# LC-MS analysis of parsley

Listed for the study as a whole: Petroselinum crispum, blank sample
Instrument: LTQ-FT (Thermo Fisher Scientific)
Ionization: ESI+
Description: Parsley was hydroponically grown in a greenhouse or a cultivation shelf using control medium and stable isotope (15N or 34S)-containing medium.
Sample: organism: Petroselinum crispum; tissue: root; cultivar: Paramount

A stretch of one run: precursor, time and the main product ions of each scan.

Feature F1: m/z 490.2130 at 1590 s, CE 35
moz:265.101; height:748 / moz:294.365; height:197 / moz:295.242; height:232 / moz:308.156; height:370 / moz:312.781; height:123 / moz:325.167; height:292 / moz:340.330; height:138 / moz:340.939; height:323 / moz:343.203; height:542 / moz:361.159; height:321 / moz:394.186; height:172 / moz:415.354; height:181 / moz:426.650; height:178 / moz:470.938; height:110 / moz:472.113; height:1000 / moz:473.053; height:482 / moz:480.880; height:214 / moz:481.763; height:186

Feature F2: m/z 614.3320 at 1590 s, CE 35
moz:229.999; height:333 / moz:234.097; height:307 / moz:304.123; height:464 / moz:356.023; height:340 / moz:399.677; height:625 / moz:411.126; height:328 / moz:413.447; height:426 / moz:423.912; height:648 / moz:427.467; height:823 / moz:437.810; height:264 / moz:452.411; height:317 / moz:464.232; height:301 / moz:485.426; height:679 / moz:501.280; height:436 / moz:548.291; height:1000 / moz:570.470; height:457 / moz:579.226; height:430 / moz:596.410; height:690

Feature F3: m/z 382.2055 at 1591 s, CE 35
moz:148.979; height:375 / moz:167.019; height:1000 / moz:213.232; height:447 / moz:220.204; height:306 / moz:252.186; height:105 / moz:253.095; height:133 / moz:265.971; height:165 / moz:293.151; height:332 / moz:307.267; height:524 / moz:310.194; height:314 / moz:328.384; height:128 / moz:329.022; height:260 / moz:346.423; height:225 / moz:347.101; height:357 / moz:359.794; height:109 / moz:363.310; height:472 / moz:364.281; height:205 / moz:372.308; height:112

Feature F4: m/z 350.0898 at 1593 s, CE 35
moz:170.043; height:126 / moz:188.071; height:1000

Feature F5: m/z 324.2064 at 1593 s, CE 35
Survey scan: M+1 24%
moz:268.182; height:1000

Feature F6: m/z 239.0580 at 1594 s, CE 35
moz:101.038; height:49 / moz:133.002; height:49 / moz:220.996; height:1000

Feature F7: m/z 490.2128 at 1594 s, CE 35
moz:179.198; height:228 / moz:247.009; height:133 / moz:262.147; height:153 / moz:265.008; height:1000 / moz:295.042; height:308 / moz:308.278; height:370 / moz:325.269; height:188 / moz:340.886; height:537 / moz:343.273; height:526 / moz:357.827; height:182 / moz:361.241; height:718 / moz:370.021; height:82 / moz:414.689; height:77 / moz:428.319; height:147 / moz:445.756; height:85 / moz:471.251; height:139 / moz:472.302; height:712 / moz:473.277; height:112

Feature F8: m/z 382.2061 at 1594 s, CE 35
moz:149.004; height:215 / moz:167.052; height:1000 / moz:213.136; height:315 / moz:214.207; height:130 / moz:220.148; height:248 / moz:253.098; height:78 / moz:292.353; height:62 / moz:293.140; height:254 / moz:310.377; height:103 / moz:311.124; height:150 / moz:328.129; height:62 / moz:337.135; height:93 / moz:346.392; height:238 / moz:347.008; height:302 / moz:364.150; height:287 / moz:365.164; height:89 / moz:372.880; height:122 / moz:375.880; height:77

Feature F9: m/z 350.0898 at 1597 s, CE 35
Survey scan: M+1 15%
moz:169.989; height:135 / moz:187.977; height:1000

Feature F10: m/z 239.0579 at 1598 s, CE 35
moz:101.044; height:57 / moz:132.903; height:54 / moz:220.977; height:1000

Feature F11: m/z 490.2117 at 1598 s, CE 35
moz:146.871; height:118 / moz:179.165; height:97 / moz:183.043; height:168 / moz:229.044; height:149 / moz:258.174; height:155 / moz:265.151; height:924 / moz:294.727; height:533 / moz:308.177; height:427 / moz:325.380; height:167 / moz:340.349; height:237 / moz:341.094; height:171 / moz:343.125; height:667 / moz:360.764; height:270 / moz:415.351; height:124 / moz:427.167; height:121 / moz:454.858; height:91 / moz:472.131; height:1000 / moz:473.025; height:229

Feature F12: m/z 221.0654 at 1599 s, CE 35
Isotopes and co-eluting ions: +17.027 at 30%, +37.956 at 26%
moz:82.991; height:85 / moz:116.958; height:83 / moz:193.012; height:41 / moz:202.999; height:1000

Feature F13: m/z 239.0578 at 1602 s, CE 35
moz:101.002; height:53 / moz:132.926; height:55 / moz:220.995; height:1000

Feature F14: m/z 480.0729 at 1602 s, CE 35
moz:149.991; height:43 / moz:151.078; height:66 / moz:168.987; height:286 / moz:193.003; height:79 / moz:235.016; height:151 / moz:247.076; height:147 / moz:259.083; height:41 / moz:265.080; height:221 / moz:283.016; height:157 / moz:300.906; height:139 / moz:318.154; height:62 / moz:331.097; height:64 / moz:348.273; height:56 / moz:435.164; height:179 / moz:461.984; height:1000

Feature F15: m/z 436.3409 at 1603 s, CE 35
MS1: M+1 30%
moz:149.023; height:69 / moz:390.460; height:87 / moz:391.108; height:1000 / moz:418.174; height:88

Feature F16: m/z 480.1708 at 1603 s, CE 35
moz:146.961; height:47 / moz:169.041; height:290 / moz:193.033; height:60 / moz:211.086; height:51 / moz:235.024; height:90 / moz:247.146; height:69 / moz:265.022; height:252 / moz:282.969; height:55 / moz:294.857; height:52 / moz:301.044; height:116 / moz:348.229; height:65 / moz:435.400; height:52 / moz:462.082; height:1000

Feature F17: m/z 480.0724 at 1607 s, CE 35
moz:151.062; height:79 / moz:168.979; height:346 / moz:193.008; height:103 / moz:211.002; height:49 / moz:219.003; height:41 / moz:235.080; height:148 / moz:247.125; height:117 / moz:265.096; height:330 / moz:283.142; height:136 / moz:294.991; height:51 / moz:300.972; height:115 / moz:312.054; height:53 / moz:331.158; height:47 / moz:348.261; height:60 / moz:434.673; height:49 / moz:435.319; height:100 / moz:436.147; height:93 / moz:462.054; height:1000

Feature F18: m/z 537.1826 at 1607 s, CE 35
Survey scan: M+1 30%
moz:203.251; height:161 / moz:320.924; height:523 / moz:334.175; height:219 / moz:339.069; height:273 / moz:357.126; height:240 / moz:361.188; height:620 / moz:408.307; height:179 / moz:423.339; height:140 / moz:425.000; height:201 / moz:444.391; height:121 / moz:462.081; height:139 / moz:475.269; height:321 / moz:484.949; height:152 / moz:493.281; height:275 / moz:518.997; height:1000 / moz:520.467; height:225 / moz:522.358; height:336 / moz:525.845; height:284

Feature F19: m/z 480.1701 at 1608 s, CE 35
moz:168.944; height:307 / moz:193.031; height:80 / moz:234.931; height:130 / moz:247.103; height:66 / moz:265.030; height:257 / moz:283.057; height:171 / moz:294.986; height:67 / moz:301.082; height:83 / moz:312.089; height:61 / moz:330.223; height:87 / moz:330.903; height:156 / moz:435.272; height:46 / moz:462.074; height:1000

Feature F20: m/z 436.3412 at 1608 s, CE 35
moz:148.989; height:45 / moz:391.145; height:1000 / moz:418.113; height:124

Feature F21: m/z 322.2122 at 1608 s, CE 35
moz:219.890; height:94 / moz:234.100; height:313 / moz:251.159; height:392 / moz:261.987; height:44 / moz:304.193; height:82 / moz:305.242; height:1000

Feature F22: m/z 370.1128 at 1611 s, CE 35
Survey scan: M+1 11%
moz:189.949; height:63 / moz:208.077; height:1000 / moz:294.826; height:54 / moz:351.280; height:45 / moz:352.168; height:62 / moz:353.200; height:68

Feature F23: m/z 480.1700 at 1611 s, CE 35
moz:151.087; height:114 / moz:169.038; height:419 / moz:193.061; height:138 / moz:211.000; height:68 / moz:235.068; height:140 / moz:246.974; height:140 / moz:258.773; height:55 / moz:265.013; height:317 / moz:282.935; height:140 / moz:295.021; height:92 / moz:300.912; height:181 / moz:312.065; height:57 / moz:318.117; height:54 / moz:330.819; height:179 / moz:348.130; height:74 / moz:435.142; height:223 / moz:436.151; height:61 / moz:462.097; height:1000

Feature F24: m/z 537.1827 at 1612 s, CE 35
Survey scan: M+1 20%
moz:173.187; height:102 / moz:180.931; height:328 / moz:320.802; height:591 / moz:338.988; height:1000 / moz:361.167; height:595 / moz:375.259; height:188 / moz:403.263; height:154 / moz:405.114; height:108 / moz:408.439; height:126 / moz:422.866; height:92 / moz:449.070; height:123 / moz:477.305; height:176 / moz:480.230; height:149 / moz:491.319; height:131 / moz:502.313; height:167 / moz:512.343; height:199 / moz:518.367; height:297 / moz:519.094; height:911

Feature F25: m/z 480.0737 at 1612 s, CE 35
moz:150.996; height:149 / moz:168.944; height:498 / moz:193.123; height:155 / moz:235.093; height:296 / moz:247.102; height:121 / moz:265.014; height:484 / moz:282.922; height:258 / moz:295.057; height:86 / moz:301.050; height:155 / moz:312.154; height:84 / moz:318.174; height:94 / moz:330.110; height:106 / moz:330.878; height:266 / moz:348.256; height:92 / moz:435.263; height:399 / moz:436.337; height:110 / moz:461.495; height:173 / moz:462.167; height:1000

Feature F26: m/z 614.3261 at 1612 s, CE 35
moz:319.024; height:247 / moz:364.252; height:438 / moz:366.382; height:252 / moz:386.390; height:300 / moz:392.420; height:296 / moz:408.089; height:919 / moz:414.241; height:391 / moz:416.373; height:290 / moz:438.182; height:372 / moz:450.966; height:340 / moz:452.351; height:280 / moz:467.530; height:547 / moz:485.433; height:300 / moz:507.567; height:476 / moz:513.025; height:774 / moz:570.143; height:454 / moz:587.525; height:630 / moz:596.547; height:1000

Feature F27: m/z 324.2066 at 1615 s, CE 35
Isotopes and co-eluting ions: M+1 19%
moz:268.166; height:1000

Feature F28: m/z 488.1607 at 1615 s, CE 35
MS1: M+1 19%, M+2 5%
moz:231.008; height:166 / moz:248.911; height:1000 / moz:295.014; height:48 / moz:341.199; height:221 / moz:359.206; height:49 / moz:406.207; height:135 / moz:406.891; height:431 / moz:423.991; height:96 / moz:424.829; height:559 / moz:470.362; height:60

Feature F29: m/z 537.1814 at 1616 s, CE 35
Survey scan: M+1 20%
moz:306.091; height:306 / moz:320.879; height:1000 / moz:339.254; height:380 / moz:342.755; height:232 / moz:351.851; height:315 / moz:356.213; height:281 / moz:357.228; height:371 / moz:360.905; height:975 / moz:374.288; height:443 / moz:375.154; height:239 / moz:389.867; height:561 / moz:404.210; height:411 / moz:406.922; height:199 / moz:408.050; height:622 / moz:456.487; height:283 / moz:488.946; height:294 / moz:500.507; height:453 / moz:519.164; height:655

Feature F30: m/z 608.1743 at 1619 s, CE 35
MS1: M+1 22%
moz:317.055; height:288 / moz:446.148; height:1000 / moz:479.116; height:80

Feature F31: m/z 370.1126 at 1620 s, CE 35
moz:162.083; height:58 / moz:189.885; height:69 / moz:208.025; height:1000 / moz:327.175; height:41

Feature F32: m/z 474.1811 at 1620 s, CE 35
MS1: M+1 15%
moz:231.130; height:76 / moz:248.958; height:110 / moz:356.949; height:46 / moz:375.016; height:129 / moz:392.881; height:565 / moz:410.237; height:125 / moz:410.961; height:1000

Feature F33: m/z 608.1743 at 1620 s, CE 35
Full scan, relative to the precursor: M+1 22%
moz:317.088; height:245 / moz:446.161; height:1000 / moz:447.242; height:154 / moz:479.053; height:74

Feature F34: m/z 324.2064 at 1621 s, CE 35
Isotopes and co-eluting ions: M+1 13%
moz:268.194; height:1000

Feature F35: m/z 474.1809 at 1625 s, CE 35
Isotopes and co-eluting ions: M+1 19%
moz:230.965; height:114 / moz:248.986; height:84 / moz:374.826; height:204 / moz:392.448; height:124 / moz:393.109; height:375 / moz:410.086; height:127 / moz:410.942; height:1000

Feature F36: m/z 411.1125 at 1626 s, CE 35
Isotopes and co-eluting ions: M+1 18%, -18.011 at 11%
moz:212.938; height:71 / moz:230.203; height:44 / moz:231.035; height:115 / moz:248.277; height:58 / moz:248.951; height:139 / moz:305.107; height:52 / moz:357.130; height:54 / moz:374.770; height:99 / moz:392.817; height:1000

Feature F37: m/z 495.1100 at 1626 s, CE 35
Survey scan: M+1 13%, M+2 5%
moz:319.256; height:67 / moz:451.198; height:1000 / moz:477.298; height:40

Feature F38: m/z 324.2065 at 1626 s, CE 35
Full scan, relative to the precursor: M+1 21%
moz:268.152; height:1000

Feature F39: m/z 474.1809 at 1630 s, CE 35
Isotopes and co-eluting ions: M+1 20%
moz:230.997; height:99 / moz:249.104; height:63 / moz:374.312; height:43 / moz:374.973; height:157 / moz:392.338; height:89 / moz:393.078; height:492 / moz:410.292; height:212 / moz:410.907; height:1000

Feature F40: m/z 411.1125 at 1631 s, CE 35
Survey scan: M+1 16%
moz:127.070; height:59 / moz:213.070; height:112 / moz:230.956; height:124 / moz:248.112; height:45 / moz:249.060; height:50 / moz:365.452; height:46 / moz:375.040; height:125 / moz:391.892; height:44 / moz:392.933; height:1000 / moz:401.343; height:57

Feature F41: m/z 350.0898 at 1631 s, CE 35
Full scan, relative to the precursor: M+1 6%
moz:170.055; height:124 / moz:188.001; height:1000

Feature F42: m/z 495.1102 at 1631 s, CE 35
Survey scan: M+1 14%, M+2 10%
moz:319.274; height:62 / moz:409.199; height:41 / moz:451.198; height:1000

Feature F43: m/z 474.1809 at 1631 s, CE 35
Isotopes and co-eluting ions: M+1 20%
moz:230.915; height:57 / moz:248.891; height:66 / moz:374.880; height:130 / moz:375.936; height:129 / moz:392.941; height:407 / moz:393.997; height:271 / moz:410.340; height:314 / moz:410.988; height:1000 / moz:412.012; height:469

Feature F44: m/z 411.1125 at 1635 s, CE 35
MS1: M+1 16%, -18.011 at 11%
moz:126.944; height:48 / moz:213.184; height:75 / moz:231.118; height:273 / moz:231.944; height:45 / moz:248.827; height:117 / moz:264.260; height:44 / moz:292.139; height:67 / moz:293.217; height:45 / moz:345.887; height:45 / moz:347.119; height:51 / moz:365.371; height:50 / moz:375.041; height:156 / moz:392.391; height:417 / moz:393.109; height:1000

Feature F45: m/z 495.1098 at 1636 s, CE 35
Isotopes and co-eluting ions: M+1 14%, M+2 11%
moz:319.116; height:84 / moz:451.232; height:1000

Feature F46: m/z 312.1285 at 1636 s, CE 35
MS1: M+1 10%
moz:248.892; height:1000 / moz:294.816; height:204

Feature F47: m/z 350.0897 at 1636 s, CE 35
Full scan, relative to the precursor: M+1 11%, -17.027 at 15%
moz:169.957; height:126 / moz:187.959; height:1000

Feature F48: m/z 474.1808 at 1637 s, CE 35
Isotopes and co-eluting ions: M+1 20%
moz:230.942; height:73 / moz:248.734; height:83 / moz:374.783; height:162 / moz:375.989; height:106 / moz:392.975; height:513 / moz:394.053; height:377 / moz:410.344; height:273 / moz:410.970; height:1000 / moz:411.985; height:717 / moz:457.145; height:45

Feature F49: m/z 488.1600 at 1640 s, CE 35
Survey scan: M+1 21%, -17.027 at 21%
moz:230.963; height:477 / moz:249.052; height:217 / moz:259.116; height:63 / moz:273.135; height:47 / moz:277.057; height:546 / moz:303.034; height:109 / moz:312.144; height:50 / moz:320.843; height:94 / moz:341.138; height:74 / moz:370.973; height:47 / moz:389.034; height:417 / moz:405.895; height:64 / moz:406.991; height:898 / moz:424.209; height:170 / moz:424.969; height:1000 / moz:452.862; height:51

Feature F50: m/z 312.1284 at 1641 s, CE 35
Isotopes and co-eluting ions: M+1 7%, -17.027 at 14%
moz:248.925; height:1000 / moz:294.342; height:76 / moz:294.979; height:144

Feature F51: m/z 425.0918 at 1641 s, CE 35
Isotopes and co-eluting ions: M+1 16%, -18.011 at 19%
moz:213.159; height:1000 / moz:231.081; height:75 / moz:243.030; height:43 / moz:248.911; height:96 / moz:277.122; height:47 / moz:278.110; height:81 / moz:292.112; height:55 / moz:303.051; height:73 / moz:307.287; height:42 / moz:310.269; height:228 / moz:349.071; height:154 / moz:350.119; height:46 / moz:378.386; height:73 / moz:379.285; height:136 / moz:388.945; height:129 / moz:407.283; height:328

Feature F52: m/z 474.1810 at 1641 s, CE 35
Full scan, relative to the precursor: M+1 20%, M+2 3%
moz:230.940; height:87 / moz:248.864; height:98 / moz:356.924; height:49 / moz:374.841; height:144 / moz:375.945; height:121 / moz:392.469; height:104 / moz:393.070; height:295 / moz:393.984; height:245 / moz:410.192; height:113 / moz:410.906; height:1000 / moz:411.961; height:628

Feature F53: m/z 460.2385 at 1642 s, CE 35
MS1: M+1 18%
moz:165.998; height:1000 / moz:328.349; height:54 / moz:441.337; height:59 / moz:442.421; height:101

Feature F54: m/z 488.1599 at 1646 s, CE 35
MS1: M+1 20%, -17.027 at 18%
moz:212.981; height:46 / moz:230.969; height:550 / moz:249.043; height:205 / moz:259.041; height:43 / moz:260.991; height:52 / moz:277.085; height:534 / moz:303.041; height:114 / moz:312.102; height:55 / moz:320.963; height:85 / moz:341.202; height:73 / moz:370.976; height:47 / moz:389.188; height:332 / moz:406.321; height:155 / moz:406.999; height:825 / moz:424.352; height:278 / moz:425.013; height:1000 / moz:452.828; height:46

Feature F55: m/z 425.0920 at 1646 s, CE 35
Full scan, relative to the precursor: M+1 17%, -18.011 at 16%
moz:213.164; height:1000 / moz:231.062; height:90 / moz:248.936; height:114 / moz:261.147; height:180 / moz:262.138; height:48 / moz:292.103; height:42 / moz:303.006; height:61 / moz:310.282; height:175 / moz:349.126; height:124 / moz:378.270; height:157 / moz:379.188; height:383 / moz:387.993; height:51 / moz:388.977; height:186 / moz:406.367; height:152 / moz:407.033; height:667

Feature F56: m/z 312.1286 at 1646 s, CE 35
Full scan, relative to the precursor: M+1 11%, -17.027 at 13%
moz:248.904; height:1000 / moz:294.783; height:174

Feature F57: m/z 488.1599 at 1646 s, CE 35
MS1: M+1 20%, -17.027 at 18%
moz:230.952; height:396 / moz:231.969; height:109 / moz:248.800; height:284 / moz:249.972; height:92 / moz:276.861; height:590 / moz:277.993; height:247 / moz:302.689; height:73 / moz:322.014; height:56 / moz:341.159; height:97 / moz:371.122; height:51 / moz:388.935; height:246 / moz:390.144; height:225 / moz:406.910; height:550 / moz:408.047; height:402 / moz:424.220; height:143 / moz:424.892; height:1000 / moz:425.869; height:504 / moz:452.691; height:66

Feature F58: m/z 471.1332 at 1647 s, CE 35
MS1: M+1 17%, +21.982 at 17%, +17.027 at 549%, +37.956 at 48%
moz:284.060; height:121 / moz:287.230; height:45 / moz:294.267; height:43 / moz:320.864; height:121 / moz:321.840; height:43 / moz:332.216; height:44 / moz:339.374; height:44 / moz:349.089; height:54 / moz:381.221; height:93 / moz:382.318; height:67 / moz:385.024; height:48 / moz:391.107; height:73 / moz:407.409; height:44 / moz:435.258; height:89 / moz:452.264; height:1000 / moz:453.288; height:783 / moz:454.368; height:195 / moz:456.147; height:65

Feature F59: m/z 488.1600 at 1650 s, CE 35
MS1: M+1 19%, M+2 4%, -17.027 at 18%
moz:231.155; height:444 / moz:248.860; height:239 / moz:259.112; height:45 / moz:276.981; height:655 / moz:303.014; height:105 / moz:312.100; height:51 / moz:320.911; height:75 / moz:341.224; height:70 / moz:370.974; height:48 / moz:389.028; height:385 / moz:406.263; height:115 / moz:407.039; height:803 / moz:424.263; height:205 / moz:424.900; height:1000

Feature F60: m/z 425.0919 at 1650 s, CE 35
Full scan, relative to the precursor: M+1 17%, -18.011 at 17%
moz:176.976; height:43 / moz:213.179; height:884 / moz:230.931; height:235 / moz:248.875; height:125 / moz:261.078; height:217 / moz:262.250; height:43 / moz:277.258; height:58 / moz:292.287; height:53 / moz:303.038; height:78 / moz:310.237; height:253 / moz:321.125; height:77 / moz:349.088; height:52 / moz:371.016; height:63 / moz:379.311; height:572 / moz:388.150; height:51 / moz:389.140; height:258 / moz:407.121; height:1000
